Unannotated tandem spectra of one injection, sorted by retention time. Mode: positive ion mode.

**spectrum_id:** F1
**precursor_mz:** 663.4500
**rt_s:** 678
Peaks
663.451, 100
117.086, 66
175.129, 56
186.123, 46
563.373, 45
389.251, 45
226.950, 43
447.296, 41
233.176, 38
337.106, 30
433.279, 29
402.259, 28
505.335, 28
621.415, 27

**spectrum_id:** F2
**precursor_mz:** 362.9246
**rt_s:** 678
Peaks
105.030, 100
163.074, 22
90.970, 18
117.064, 7
237.055, 7
104.998, 6
155.958, 6
158.958, 6
164.915, 6
280.112, 6
90.992, 5
361.046, 5

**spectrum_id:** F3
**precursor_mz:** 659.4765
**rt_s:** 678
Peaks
117.086, 100
233.170, 75
175.129, 71
505.331, 48
157.120, 42
447.295, 39
389.250, 39
563.379, 36
186.119, 35
433.274, 32
291.215, 28
375.231, 27
491.313, 24
157.098, 23

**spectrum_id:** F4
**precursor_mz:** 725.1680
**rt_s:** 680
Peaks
175.129, 100
233.173, 87
117.088, 63
115.072, 47
157.119, 47
447.301, 28
623.398, 26
291.215, 26
99.076, 25
679.456, 24
391.233, 24
389.248, 23
337.099, 23
234.172, 23

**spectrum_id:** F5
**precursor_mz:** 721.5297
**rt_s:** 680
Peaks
175.128, 100
233.171, 94
117.087, 66
157.120, 40
291.215, 36
563.374, 27
679.460, 26
177.105, 25
133.081, 22
115.073, 20
215.163, 20
407.297, 18
579.367, 18
99.078, 16

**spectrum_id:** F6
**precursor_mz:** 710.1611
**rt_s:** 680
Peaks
365.133, 100
366.136, 17
233.170, 14
157.117, 12
175.130, 10
117.086, 9
291.214, 5
337.101, 5
447.287, 4
115.071, 4
367.144, 4
255.152, 4
621.413, 3
99.074, 3

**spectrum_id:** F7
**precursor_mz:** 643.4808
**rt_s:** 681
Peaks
117.085, 100
233.172, 79
447.291, 78
389.252, 76
175.128, 70
505.333, 46
621.412, 45
563.373, 45
157.118, 43
115.071, 35
291.212, 31
448.302, 26
467.304, 23
186.120, 23

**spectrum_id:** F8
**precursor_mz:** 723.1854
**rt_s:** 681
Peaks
175.130, 100
117.086, 65
233.172, 64
115.072, 51
157.120, 33
679.465, 26
108.080, 22
477.305, 21
291.216, 20
176.132, 19
554.374, 18
389.245, 18
521.329, 17
505.333, 17

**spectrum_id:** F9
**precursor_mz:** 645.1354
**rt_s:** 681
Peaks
117.087, 100
233.173, 93
447.292, 74
175.131, 74
563.373, 63
621.420, 58
505.333, 55
389.254, 48
186.121, 47
561.357, 36
244.161, 35
157.118, 35
291.217, 33
380.245, 31

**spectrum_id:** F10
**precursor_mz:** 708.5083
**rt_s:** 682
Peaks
365.134, 100
366.137, 25
175.128, 11
233.171, 8
117.087, 6
157.123, 5
505.328, 4
115.071, 4
419.256, 4
291.213, 3
337.100, 3
99.075, 3
226.952, 3
234.176, 2

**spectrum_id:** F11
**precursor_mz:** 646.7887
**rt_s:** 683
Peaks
337.103, 100
233.173, 24
389.252, 23
175.129, 21
505.333, 21
621.416, 19
117.087, 19
447.293, 17
186.120, 16
563.373, 15
291.213, 10
438.286, 9
215.143, 9
115.072, 7

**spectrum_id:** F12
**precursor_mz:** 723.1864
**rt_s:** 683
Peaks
117.086, 100
175.128, 93
233.174, 77
291.216, 45
157.117, 45
99.077, 41
447.290, 33
115.071, 31
195.120, 29
186.119, 28
505.330, 25
623.393, 24
679.456, 23
449.271, 21

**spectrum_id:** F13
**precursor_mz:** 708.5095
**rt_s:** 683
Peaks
365.135, 100
366.137, 22
117.086, 18
233.173, 13
175.131, 11
157.119, 7
505.333, 5
115.072, 5
563.380, 5
337.102, 5
291.216, 4
273.184, 3
226.950, 3
108.081, 3

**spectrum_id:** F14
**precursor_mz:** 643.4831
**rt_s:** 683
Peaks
233.171, 100
389.249, 98
175.131, 89
505.334, 81
447.290, 75
563.377, 73
157.121, 54
186.119, 47
215.142, 45
117.087, 42
621.416, 42
409.270, 35
371.238, 32
273.189, 29

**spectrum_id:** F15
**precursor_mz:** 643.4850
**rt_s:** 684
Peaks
175.131, 100
233.172, 65
505.336, 51
447.291, 51
563.377, 49
117.087, 47
389.252, 46
621.416, 42
115.072, 36
157.117, 30
186.122, 27
166.123, 21
215.141, 21
409.273, 18

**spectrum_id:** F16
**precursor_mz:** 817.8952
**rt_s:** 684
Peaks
117.087, 100
157.119, 89
233.173, 67
175.131, 65
115.072, 40
159.136, 40
815.567, 29
291.219, 26
177.110, 25
817.907, 23
133.083, 19
563.367, 17
436.781, 16
273.190, 16

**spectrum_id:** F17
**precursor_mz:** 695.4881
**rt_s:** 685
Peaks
175.129, 100
233.173, 65
117.087, 55
337.105, 51
226.952, 42
381.107, 31
593.381, 28
215.149, 27
291.213, 26
389.249, 26
157.121, 25
115.072, 25
621.421, 25
447.288, 22

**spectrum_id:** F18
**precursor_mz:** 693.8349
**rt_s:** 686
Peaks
175.132, 100
233.169, 54
157.120, 44
117.086, 41
651.430, 33
291.212, 29
447.292, 23
563.387, 22
389.251, 21
226.947, 20
115.069, 20
621.418, 19
453.293, 17
337.101, 16

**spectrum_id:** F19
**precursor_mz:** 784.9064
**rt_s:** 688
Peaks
233.172, 100
175.130, 77
117.089, 74
157.117, 56
337.107, 39
407.296, 29
115.072, 28
425.311, 25
206.136, 19
215.145, 19
235.161, 18
159.135, 17
337.233, 15
567.880, 15

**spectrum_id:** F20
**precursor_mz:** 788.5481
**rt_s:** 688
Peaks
117.087, 100
175.130, 75
233.174, 61
157.120, 51
133.081, 33
99.076, 31
349.256, 21
115.072, 19
447.289, 19
159.135, 17
681.439, 17
166.124, 15
441.302, 15
186.122, 14

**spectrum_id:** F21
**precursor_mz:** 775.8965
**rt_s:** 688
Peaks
233.171, 100
175.128, 83
157.120, 46
117.085, 34
291.210, 29
186.119, 25
407.295, 24
226.950, 24
177.110, 21
468.295, 20
159.136, 20
546.358, 20
351.729, 19
679.455, 19

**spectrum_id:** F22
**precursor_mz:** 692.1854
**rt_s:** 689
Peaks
117.087, 100
175.130, 79
233.174, 53
389.248, 41
447.292, 40
226.948, 36
505.332, 33
291.215, 33
115.070, 32
108.083, 30
157.117, 28
651.433, 27
424.273, 26
197.113, 23

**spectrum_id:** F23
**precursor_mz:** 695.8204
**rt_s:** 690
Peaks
175.128, 100
233.170, 85
117.087, 66
389.249, 58
157.118, 56
563.372, 53
477.303, 52
535.341, 52
621.421, 49
115.073, 48
651.436, 48
177.111, 41
197.111, 38
263.185, 37

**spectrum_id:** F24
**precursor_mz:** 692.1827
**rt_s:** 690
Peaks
117.087, 100
175.131, 97
99.076, 65
233.172, 63
679.461, 58
157.118, 51
215.145, 44
563.376, 42
389.254, 39
226.950, 36
505.331, 35
447.285, 33
263.183, 29
477.303, 26

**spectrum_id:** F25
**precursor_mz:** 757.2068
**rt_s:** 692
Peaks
233.171, 100
445.230, 84
175.130, 81
117.085, 53
563.368, 32
157.115, 31
176.136, 29
352.895, 27
389.252, 25
99.077, 25
226.947, 24
429.282, 24
115.068, 22
570.372, 21

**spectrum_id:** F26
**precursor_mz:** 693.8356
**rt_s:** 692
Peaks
233.172, 100
175.130, 67
117.087, 57
115.071, 42
621.416, 32
361.220, 32
157.121, 31
389.247, 30
419.262, 27
563.382, 26
447.293, 23
477.297, 23
505.344, 21
651.431, 21

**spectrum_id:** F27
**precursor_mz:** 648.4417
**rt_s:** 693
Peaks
337.102, 100
338.106, 13
648.440, 12
389.251, 4
505.336, 4
563.380, 4
233.173, 4
447.292, 3
117.087, 3
175.131, 3
621.419, 3
215.144, 2
409.265, 2
380.244, 2

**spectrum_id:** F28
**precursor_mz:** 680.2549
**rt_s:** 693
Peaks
365.135, 100
337.103, 43
366.139, 20
338.108, 8
367.142, 4
375.234, 1
678.695, 1
438.288, 1
158.960, 1
433.280, 1

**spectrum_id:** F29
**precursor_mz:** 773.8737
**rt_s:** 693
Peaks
175.131, 100
117.088, 73
157.119, 50
233.175, 45
99.077, 44
115.070, 40
291.218, 39
273.182, 21
607.406, 21
206.140, 20
563.380, 20
133.082, 19
407.299, 18
255.155, 18

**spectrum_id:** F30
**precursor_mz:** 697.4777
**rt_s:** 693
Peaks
697.476, 100
175.131, 85
233.171, 65
117.087, 60
447.294, 55
409.264, 40
651.431, 38
157.119, 37
563.373, 31
99.075, 29
453.294, 29
361.217, 28
621.415, 24
115.072, 24

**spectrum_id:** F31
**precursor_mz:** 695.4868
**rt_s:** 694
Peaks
175.129, 100
233.173, 90
157.120, 84
115.071, 71
117.087, 61
679.451, 52
447.291, 50
99.075, 48
395.248, 47
651.429, 44
291.218, 43
621.413, 42
505.331, 40
453.284, 39

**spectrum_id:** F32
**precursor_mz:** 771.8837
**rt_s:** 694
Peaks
117.087, 100
233.172, 76
157.119, 66
175.130, 49
215.159, 32
430.912, 30
291.216, 28
349.258, 27
99.077, 25
206.137, 25
115.071, 22
337.108, 21
133.081, 20
234.173, 20

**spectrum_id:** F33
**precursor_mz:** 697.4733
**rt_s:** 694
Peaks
697.479, 100
175.128, 48
157.119, 33
505.340, 27
447.289, 26
233.173, 25
115.072, 24
424.268, 22
419.263, 22
117.086, 21
395.255, 20
679.460, 20
226.949, 19
453.292, 19

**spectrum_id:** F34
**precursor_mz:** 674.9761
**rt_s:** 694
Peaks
365.134, 100
337.101, 32
226.948, 13
117.087, 7
175.130, 6
233.171, 4
157.117, 4
291.217, 3
99.076, 3
163.069, 3
115.071, 2
621.423, 2
672.442, 2
133.081, 2

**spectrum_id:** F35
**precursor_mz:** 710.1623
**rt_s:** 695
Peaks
365.134, 100
366.136, 36
175.130, 25
233.172, 24
117.086, 22
621.416, 14
157.118, 13
679.459, 13
447.290, 11
186.120, 11
115.072, 11
563.382, 10
291.212, 9
244.162, 8

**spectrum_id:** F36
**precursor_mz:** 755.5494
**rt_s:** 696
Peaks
233.173, 100
175.129, 79
117.087, 64
291.218, 35
157.117, 32
99.075, 24
445.226, 20
115.070, 19
621.418, 15
405.243, 15
223.140, 15
753.484, 15
737.490, 14
87.041, 14

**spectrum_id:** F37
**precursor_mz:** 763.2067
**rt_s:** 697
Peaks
175.129, 100
233.173, 62
760.173, 58
760.507, 51
447.293, 49
621.414, 46
117.090, 34
563.375, 33
349.254, 30
760.846, 30
337.106, 29
157.115, 29
438.285, 27
226.949, 27

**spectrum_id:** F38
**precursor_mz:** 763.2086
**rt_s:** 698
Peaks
233.172, 100
175.129, 96
117.087, 74
621.420, 65
760.516, 58
447.289, 57
737.506, 45
760.176, 44
389.249, 43
563.376, 42
186.121, 41
505.337, 40
337.101, 38
760.843, 36

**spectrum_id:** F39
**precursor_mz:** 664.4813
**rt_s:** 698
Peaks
117.087, 100
226.951, 57
233.170, 48
447.293, 34
175.126, 34
115.071, 28
621.424, 25
563.386, 24
108.083, 22
505.330, 22
662.783, 22
133.084, 18
389.252, 15
551.340, 14

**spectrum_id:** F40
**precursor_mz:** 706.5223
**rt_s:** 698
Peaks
365.136, 100
366.138, 19
175.129, 16
233.173, 14
291.216, 9
117.088, 8
157.120, 8
226.949, 6
679.461, 6
115.071, 5
389.249, 4
695.454, 4
447.290, 4
467.311, 3

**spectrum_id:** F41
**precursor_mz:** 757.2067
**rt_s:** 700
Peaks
233.172, 100
175.129, 80
117.087, 74
157.120, 48
115.072, 35
445.233, 31
215.143, 22
291.214, 20
621.422, 18
679.458, 17
177.109, 17
186.119, 14
99.076, 13
234.174, 13

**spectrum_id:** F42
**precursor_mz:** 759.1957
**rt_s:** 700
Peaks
175.129, 100
117.087, 64
233.173, 51
291.217, 34
157.121, 29
447.297, 27
115.071, 24
737.506, 21
99.076, 21
186.120, 20
445.235, 19
621.412, 18
505.333, 17
467.307, 15

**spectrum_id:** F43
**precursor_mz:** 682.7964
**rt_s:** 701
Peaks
365.133, 100
337.103, 44
366.136, 34
338.103, 19
682.791, 9
367.141, 8
175.129, 6
433.272, 5
339.105, 5
447.286, 4
460.294, 3
117.087, 3
157.120, 3
679.455, 3

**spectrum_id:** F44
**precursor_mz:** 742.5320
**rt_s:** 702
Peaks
175.128, 100
117.086, 47
157.118, 45
233.173, 45
226.946, 33
177.111, 30
447.286, 30
737.498, 29
115.070, 27
505.326, 26
679.455, 25
291.214, 23
133.083, 22
468.299, 22

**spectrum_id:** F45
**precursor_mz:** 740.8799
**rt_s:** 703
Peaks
233.169, 100
175.129, 93
117.087, 67
291.210, 34
157.117, 33
447.285, 29
115.070, 29
709.480, 21
191.127, 20
737.507, 19
187.110, 18
87.040, 18
427.287, 17
273.182, 16

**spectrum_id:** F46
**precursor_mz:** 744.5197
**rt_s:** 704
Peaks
175.128, 100
233.168, 76
157.119, 51
117.088, 47
291.210, 44
361.230, 37
449.272, 32
159.136, 31
216.125, 30
99.075, 28
234.173, 26
197.111, 26
228.812, 25
737.507, 23

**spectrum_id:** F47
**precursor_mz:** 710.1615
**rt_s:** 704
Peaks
365.133, 100
366.139, 39
117.087, 14
157.118, 11
233.173, 9
226.951, 6
367.144, 5
337.104, 4
175.130, 4
405.248, 4
115.073, 4
463.284, 4
563.380, 4
637.414, 4

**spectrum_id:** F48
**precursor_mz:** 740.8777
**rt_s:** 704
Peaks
175.130, 100
117.086, 73
233.169, 60
157.118, 54
226.950, 37
115.069, 33
679.465, 30
419.257, 29
389.240, 26
87.039, 24
337.101, 20
176.133, 20
197.113, 19
676.475, 18

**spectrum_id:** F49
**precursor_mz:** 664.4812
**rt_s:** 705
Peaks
175.129, 100
233.171, 91
447.293, 89
621.417, 80
389.250, 75
117.085, 73
505.333, 70
563.370, 53
186.121, 48
115.073, 45
291.215, 44
226.948, 36
244.164, 35
215.141, 31

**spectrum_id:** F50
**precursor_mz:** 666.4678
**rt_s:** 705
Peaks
175.129, 100
117.086, 94
563.374, 75
233.175, 75
505.333, 74
157.119, 69
389.251, 64
226.947, 63
447.291, 60
621.423, 55
215.144, 48
115.071, 46
467.312, 39
448.305, 36

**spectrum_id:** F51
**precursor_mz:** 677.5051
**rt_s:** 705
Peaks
365.133, 100
337.102, 46
366.137, 17
338.106, 8
175.129, 5
117.087, 5
233.170, 4
226.949, 3
447.290, 3
367.139, 2
291.214, 2
157.117, 2
115.070, 2
549.361, 2

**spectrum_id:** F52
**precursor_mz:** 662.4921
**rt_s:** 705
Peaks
175.129, 100
505.332, 97
117.087, 91
233.172, 72
563.376, 63
389.250, 62
157.118, 53
621.417, 51
447.295, 48
291.213, 46
349.256, 33
215.139, 30
244.161, 24
619.407, 24

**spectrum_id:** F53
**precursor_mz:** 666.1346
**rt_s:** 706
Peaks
117.086, 100
447.292, 100
175.130, 77
233.171, 68
563.377, 65
505.331, 60
389.247, 55
621.415, 47
115.071, 44
226.947, 41
438.286, 36
215.140, 34
186.124, 30
273.181, 30

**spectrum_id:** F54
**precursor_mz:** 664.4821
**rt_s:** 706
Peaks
117.086, 100
233.171, 93
175.132, 75
621.422, 67
563.376, 67
447.291, 66
389.251, 53
505.332, 52
157.119, 40
273.187, 37
186.119, 37
438.286, 30
291.214, 28
409.271, 27

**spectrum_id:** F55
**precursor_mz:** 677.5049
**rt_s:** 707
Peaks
365.134, 100
337.103, 47
366.138, 17
338.105, 8
175.128, 5
233.173, 5
117.086, 4
226.947, 3
389.249, 3
447.289, 3
460.302, 2
505.335, 2
157.118, 2
367.141, 2

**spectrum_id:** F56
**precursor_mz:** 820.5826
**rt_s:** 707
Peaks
175.131, 100
115.071, 49
157.117, 27
117.087, 25
812.533, 23
818.566, 21
291.215, 19
273.186, 19
389.248, 18
177.115, 17
506.339, 17
737.483, 16
233.168, 15
215.165, 15

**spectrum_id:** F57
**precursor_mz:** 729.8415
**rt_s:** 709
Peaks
175.129, 100
117.089, 65
157.117, 64
233.171, 58
133.083, 43
337.105, 38
563.371, 34
475.306, 31
115.069, 27
405.242, 27
215.148, 25
244.164, 25
291.216, 24
87.039, 24

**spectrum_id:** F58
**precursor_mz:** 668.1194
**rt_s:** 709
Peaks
668.123, 100
447.292, 46
621.420, 41
175.130, 40
233.171, 39
389.249, 39
563.375, 32
409.266, 29
505.328, 28
438.288, 23
117.088, 23
380.243, 22
525.343, 22
622.426, 21

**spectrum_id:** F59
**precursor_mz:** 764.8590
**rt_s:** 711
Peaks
175.130, 100
117.086, 73
157.118, 63
447.290, 60
467.306, 45
621.422, 45
737.509, 44
679.454, 44
99.076, 43
226.947, 42
215.144, 42
563.374, 42
244.160, 41
233.172, 40

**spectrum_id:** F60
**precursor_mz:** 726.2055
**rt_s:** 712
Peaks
175.129, 100
117.086, 71
233.172, 52
157.121, 41
215.144, 26
405.243, 25
226.950, 23
87.040, 22
463.289, 22
637.399, 21
273.181, 20
158.120, 18
291.213, 18
475.281, 18

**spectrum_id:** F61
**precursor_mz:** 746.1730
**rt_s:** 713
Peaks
117.086, 100
233.171, 83
175.130, 78
157.121, 68
746.171, 60
226.948, 49
679.458, 43
505.330, 38
737.497, 34
381.228, 28
197.114, 28
739.488, 27
622.434, 26
623.404, 26

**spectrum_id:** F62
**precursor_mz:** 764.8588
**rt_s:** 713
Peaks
175.130, 100
157.118, 87
764.862, 78
117.090, 73
761.512, 66
737.510, 66
389.247, 65
233.173, 60
505.335, 60
273.185, 57
409.259, 56
226.944, 52
337.096, 50
621.428, 50

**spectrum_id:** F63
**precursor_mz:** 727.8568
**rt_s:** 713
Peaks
175.131, 100
233.173, 84
117.087, 70
157.120, 36
159.135, 36
679.450, 33
505.334, 28
533.352, 26
186.121, 26
291.212, 25
191.127, 25
425.310, 24
99.077, 23
252.164, 23

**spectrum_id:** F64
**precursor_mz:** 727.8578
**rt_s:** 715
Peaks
233.174, 100
175.130, 61
117.087, 41
157.119, 36
291.216, 33
563.375, 30
447.292, 25
197.110, 22
389.250, 22
186.122, 18
161.115, 18
463.281, 17
194.117, 16
679.458, 15

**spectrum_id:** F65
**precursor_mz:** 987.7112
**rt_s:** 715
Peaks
987.712, 100
984.723, 31
233.173, 29
186.122, 27
175.129, 26
244.160, 22
985.732, 21
291.214, 21
215.139, 20
117.086, 19
985.228, 19
157.113, 18
302.204, 16
621.415, 15

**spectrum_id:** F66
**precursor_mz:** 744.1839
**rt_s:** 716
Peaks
117.087, 100
175.129, 73
233.171, 66
157.120, 44
291.214, 43
273.182, 36
505.331, 34
679.468, 32
99.074, 32
681.432, 31
215.159, 30
115.071, 26
623.400, 26
737.502, 25

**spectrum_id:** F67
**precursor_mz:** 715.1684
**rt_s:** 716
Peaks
117.085, 100
233.173, 78
175.129, 58
679.462, 47
651.428, 45
389.252, 45
535.342, 39
419.257, 39
447.296, 39
197.114, 36
593.384, 36
157.117, 36
331.223, 34
709.473, 32

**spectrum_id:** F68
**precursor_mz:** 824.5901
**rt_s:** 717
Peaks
175.129, 100
157.118, 56
117.087, 47
115.070, 40
233.169, 35
101.095, 26
215.155, 24
822.229, 22
253.156, 19
419.254, 17
209.137, 17
451.257, 17
753.496, 17
158.122, 16

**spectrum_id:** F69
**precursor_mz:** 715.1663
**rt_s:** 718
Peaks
117.087, 100
233.170, 77
175.129, 59
447.290, 44
505.332, 42
477.299, 41
157.119, 40
419.260, 37
424.267, 31
709.463, 29
395.748, 28
337.105, 27
186.118, 27
679.477, 26

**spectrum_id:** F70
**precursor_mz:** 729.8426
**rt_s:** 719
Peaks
175.129, 100
117.086, 86
233.171, 68
157.118, 54
405.245, 40
291.213, 40
186.118, 37
447.286, 32
505.334, 31
621.417, 30
115.071, 27
579.372, 27
108.081, 26
99.076, 25

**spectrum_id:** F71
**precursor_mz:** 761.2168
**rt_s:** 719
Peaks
233.172, 100
175.130, 91
117.087, 69
215.141, 55
737.498, 52
157.117, 42
445.231, 41
291.213, 39
563.371, 37
99.076, 36
447.282, 34
621.419, 34
505.334, 32
679.459, 31

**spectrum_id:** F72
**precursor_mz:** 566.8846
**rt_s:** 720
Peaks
226.950, 100
158.958, 22
282.274, 16
245.099, 15
90.970, 13
365.135, 13
159.116, 11
366.144, 10
125.136, 10
250.166, 8
213.979, 8
265.249, 8
131.064, 7
267.264, 7

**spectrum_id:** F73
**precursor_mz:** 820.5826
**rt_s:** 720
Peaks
175.129, 100
233.170, 90
157.117, 62
117.087, 58
115.072, 47
177.116, 34
795.545, 33
206.136, 32
176.132, 29
621.407, 29
159.139, 23
291.211, 22
192.155, 19
87.042, 19

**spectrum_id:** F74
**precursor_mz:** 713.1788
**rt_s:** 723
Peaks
233.171, 100
175.130, 87
447.290, 67
115.071, 64
117.087, 57
157.118, 48
709.469, 43
389.250, 40
651.423, 32
186.119, 30
291.214, 29
679.463, 27
505.337, 26
197.110, 26

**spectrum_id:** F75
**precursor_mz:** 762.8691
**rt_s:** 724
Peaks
175.131, 100
233.170, 96
157.117, 79
621.419, 55
117.087, 54
563.375, 53
679.453, 50
244.166, 49
291.213, 43
115.069, 41
447.286, 40
389.263, 40
505.329, 40
186.120, 39

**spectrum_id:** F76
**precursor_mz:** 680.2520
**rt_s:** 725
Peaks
365.133, 100
337.102, 50
366.137, 26
338.105, 8
367.138, 4
243.096, 2
339.106, 2
157.118, 1
117.085, 1
226.949, 1
440.266, 1

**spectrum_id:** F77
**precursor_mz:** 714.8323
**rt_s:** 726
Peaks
233.173, 100
175.130, 100
117.087, 78
157.118, 77
679.463, 46
593.389, 42
186.120, 41
115.071, 39
563.371, 37
477.300, 35
651.431, 35
389.246, 35
709.467, 35
447.289, 32

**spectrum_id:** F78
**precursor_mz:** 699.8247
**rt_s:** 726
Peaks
175.129, 100
233.170, 83
117.087, 63
362.923, 51
226.947, 51
430.910, 50
491.312, 39
273.182, 38
349.256, 37
291.213, 33
607.396, 33
244.166, 33
176.133, 33
665.433, 29

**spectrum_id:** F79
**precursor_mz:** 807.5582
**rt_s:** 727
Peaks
233.172, 100
117.087, 64
115.071, 56
175.130, 54
157.117, 46
807.551, 30
133.080, 29
563.377, 23
679.455, 21
389.247, 18
159.135, 18
534.342, 17
805.582, 17
226.947, 17

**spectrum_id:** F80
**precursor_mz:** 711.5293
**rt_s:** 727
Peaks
175.129, 100
366.138, 87
233.172, 75
365.135, 67
117.087, 64
157.118, 46
291.214, 41
115.071, 40
419.258, 34
197.111, 31
563.372, 28
621.415, 26
367.144, 25
447.286, 23

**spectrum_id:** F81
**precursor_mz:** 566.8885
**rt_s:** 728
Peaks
226.948, 100
158.961, 27
90.971, 13
282.275, 12
295.896, 10
310.299, 10
230.987, 9
184.887, 8
230.002, 7
233.034, 6
339.124, 6
285.291, 6
309.288, 6
151.979, 5

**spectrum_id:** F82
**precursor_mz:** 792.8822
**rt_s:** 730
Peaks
117.087, 100
175.129, 98
233.172, 84
157.119, 64
115.072, 61
87.043, 41
99.076, 40
291.217, 28
497.331, 25
133.080, 24
363.191, 21
159.132, 21
792.881, 20
407.296, 19

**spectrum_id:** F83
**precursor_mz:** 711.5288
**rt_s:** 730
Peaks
233.169, 100
365.134, 95
117.088, 93
175.130, 93
366.137, 70
157.118, 53
115.073, 50
291.216, 40
447.294, 40
419.255, 37
186.120, 37
389.250, 34
651.419, 31
679.454, 27

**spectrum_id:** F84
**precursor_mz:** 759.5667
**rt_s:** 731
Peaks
233.171, 100
175.130, 98
117.087, 92
157.119, 89
291.212, 52
176.133, 46
186.121, 46
505.333, 46
447.295, 44
737.504, 43
621.425, 36
389.255, 33
445.232, 32
302.205, 28

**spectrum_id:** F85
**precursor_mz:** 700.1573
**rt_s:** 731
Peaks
233.171, 100
175.129, 92
117.087, 86
291.211, 70
115.072, 47
389.247, 42
433.272, 40
186.122, 40
157.119, 37
447.287, 37
362.924, 35
505.342, 35
679.462, 35
563.373, 34

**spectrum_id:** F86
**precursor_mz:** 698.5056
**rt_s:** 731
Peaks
175.129, 100
233.170, 99
117.085, 73
447.288, 69
291.215, 54
157.118, 54
115.073, 45
679.454, 40
505.337, 40
375.236, 36
607.405, 31
349.255, 29
563.373, 29
295.198, 27

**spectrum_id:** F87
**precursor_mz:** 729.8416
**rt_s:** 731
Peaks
175.127, 100
233.172, 83
447.298, 34
244.165, 34
117.087, 33
186.117, 29
291.211, 28
505.344, 27
215.148, 23
115.072, 21
695.453, 21
157.118, 20
475.313, 20
621.411, 20

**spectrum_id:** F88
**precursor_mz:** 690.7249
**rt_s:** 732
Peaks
117.086, 100
175.126, 75
233.170, 56
226.950, 55
687.461, 49
667.467, 36
686.801, 31
159.138, 30
157.115, 30
177.108, 26
687.556, 26
118.089, 25
687.797, 23
216.923, 22

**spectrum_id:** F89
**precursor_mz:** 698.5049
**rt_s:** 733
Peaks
175.129, 100
233.170, 78
679.458, 46
157.119, 42
179.113, 42
291.210, 41
447.291, 39
607.405, 39
505.339, 39
115.071, 36
117.087, 34
226.950, 33
549.362, 32
491.316, 30

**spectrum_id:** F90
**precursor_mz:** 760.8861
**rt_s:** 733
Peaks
117.087, 100
233.171, 89
291.216, 82
175.128, 79
445.230, 57
679.464, 50
447.288, 43
409.269, 42
157.119, 40
691.544, 38
99.076, 36
737.510, 35
496.328, 34
505.340, 33

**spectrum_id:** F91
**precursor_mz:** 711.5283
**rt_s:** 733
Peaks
365.134, 100
175.130, 98
366.141, 87
233.173, 76
117.086, 68
157.119, 53
679.459, 41
563.375, 38
115.071, 33
361.218, 33
477.301, 33
651.432, 31
108.081, 26
709.487, 25

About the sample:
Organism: Mus musculus
Acquired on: maXis
Strain: C57BL/6NHsd
Material: feces
Project: Letrozole Treated Mice Fecal Metabolome
